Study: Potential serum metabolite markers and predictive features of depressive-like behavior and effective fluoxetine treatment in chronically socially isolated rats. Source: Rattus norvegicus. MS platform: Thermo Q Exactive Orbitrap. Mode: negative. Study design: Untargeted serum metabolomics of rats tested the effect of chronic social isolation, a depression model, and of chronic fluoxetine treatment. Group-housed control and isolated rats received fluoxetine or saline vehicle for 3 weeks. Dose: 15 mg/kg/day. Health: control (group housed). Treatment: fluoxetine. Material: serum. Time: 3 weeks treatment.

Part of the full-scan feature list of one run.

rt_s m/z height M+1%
431 361.065 4.2e4 -
431 138.032 4.1e4 -
431 730.576 3.1e4 -
431 877.546 3.0e4 -
431 756.593 2.8e4 -
431 311.077 2.7e4 -
431 754.504 2.6e4 -
431 163.909 2.5e4 -
431 809.518 2.4e4 -
431 247.063 2.4e4 -
431 362.088 2.3e4 -
431 299.077 2.3e4 -
431 171.948 2.1e4 -
431 770.569 1.5e4 -
431 350.128 1.3e4 -
431 132.068 1.3e4 -
431 147.067 1.2e4 -
431 109.042 9.7e3 -
431 119.026 8.2e3 -
434 119.036 4.2e5 -
434 264.055 2.5e5 -
434 233.013 8.8e4 -
434 322.097 6.2e4 -
434 169.019 5.9e4 -
434 195.052 5.7e4 -
434 294.065 5.4e4 -
434 185.023 3.0e4 -
434 206.067 2.8e4 -
434 325.093 2.5e4 -
434 101.062 1.6e4 -
434 798.530 1.6e4 -
434 132.031 1.5e4 -
434 256.059 1.4e4 -
434 137.906 9.5e3 -
434 289.104 9.3e3 -
438 207.051 3.3e5 -
438 310.097 3.3e5 11
438 94.982 2.8e5 -
438 258.008 2.5e5 -
438 248.080 2.1e5 22
438 249.008 1.6e5 -
438 252.055 1.3e5 -
438 497.167 1.1e5 33
438 373.092 5.5e4 -
438 324.112 5.2e4 -
438 316.110 5.0e4 -
438 364.107 4.0e4 -
438 190.055 3.7e4 -
438 332.044 2.7e4 -
438 283.078 2.6e4 -
438 255.088 2.2e4 -
438 175.073 1.7e4 -
438 159.042 1.5e4 -
438 889.508 1.5e4 -
438 110.977 8.5e3 -
438 138.057 8.1e3 -
438 186.935 8.1e3 -
441 112.987 3.8e5 -
441 231.932 1.7e5 -
441 243.171 1.2e5 -
441 215.033 1.1e5 9
441 242.052 9.3e4 -
441 220.984 4.1e4 -
441 157.873 3.7e4 -
441 241.073 3.5e4 -
441 201.803 3.4e4 -
441 769.558 3.4e4 -
441 248.922 3.2e4 -
441 483.151 3.1e4 -
441 221.013 1.7e4 -
441 146.967 1.7e4 -
441 327.077 1.5e4 -
441 277.073 1.5e4 -
441 138.861 1.4e4 -
441 127.041 1.3e4 -
441 110.026 1.2e4 -
441 102.021 1.2e4 -
441 174.042 1.0e4 -
441 126.906 1.0e4 -
441 266.096 9.6e3 -
441 191.011 8.6e3 -
441 157.052 7.6e3 -
441 158.047 7.6e3 -
444 197.809 4.1e5 -
444 195.811 2.9e5 -
444 132.869 2.5e5 -
444 199.806 1.9e5 -
444 134.866 1.6e5 -
444 187.862 1.1e5 -
444 155.875 8.0e4 -
444 477.121 6.7e4 -
444 136.864 6.7e4 -
444 164.837 6.6e4 -
444 129.021 6.2e4 -
444 189.859 6.2e4 -
444 255.822 5.6e4 -
444 257.819 5.5e4 -
444 173.010 4.4e4 -
444 330.029 2.6e4 -
444 214.881 2.5e4 -
